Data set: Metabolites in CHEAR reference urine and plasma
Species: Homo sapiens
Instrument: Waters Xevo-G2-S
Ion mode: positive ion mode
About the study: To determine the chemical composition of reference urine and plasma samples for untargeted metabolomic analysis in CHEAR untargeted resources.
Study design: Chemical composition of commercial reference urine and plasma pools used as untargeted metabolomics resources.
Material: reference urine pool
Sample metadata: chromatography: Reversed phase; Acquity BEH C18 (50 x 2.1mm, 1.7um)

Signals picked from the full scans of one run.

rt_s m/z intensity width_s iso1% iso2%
458 570.458 6.8e2 12 - -
459 174.087 7.3e2 5 - -
460 252.071 1.5e3 13 - -
460 174.095 1.0e3 5 - -
460 107.063 8.7e2 18 - -
460 334.332 6.7e2 17 - -
460 443.342 5.9e2 8 - -
461 194.118 7.4e2 7 - -
461 149.084 5.5e2 7 - -
462 450.321 1.4e3 10 - -
462 360.179 7.1e2 7 - -
463 286.906 1.5e3 28 - -
463 635.447 6.0e2 7 - -
463 110.021 5.4e2 9 - -
464 132.531 2.7e3 58 - -
464 229.140 2.0e3 24 - -
464 337.102 8.1e2 10 - -
464 252.212 5.3e2 10 - -
465 401.382 7.3e2 12 - -
465 429.370 5.3e2 9 - -
466 186.981 2.3e3 48 - -
466 133.061 2.0e3 17 - -
466 310.309 1.4e3 8 - -
466 401.368 1.2e3 6 - -
466 285.915 7.6e2 9 - -
466 422.402 6.5e2 12 - -
466 429.409 6.0e2 13 - -
467 118.086 1.9e3 55 - -
467 142.990 9.1e2 9 - -
467 372.263 6.8e2 17 - -
467 305.159 5.5e2 9 - -
467 137.985 5.5e2 11 - -
468 306.894 7.3e2 8 - -
468 124.088 6.4e2 16 - -
468 170.095 5.5e2 16 - -
469 284.906 3.5e3 21 - -
469 133.063 2.0e3 46 - -
469 104.106 8.3e2 44 - -
469 328.234 8.2e2 16 - -
469 132.030 7.1e2 17 - -
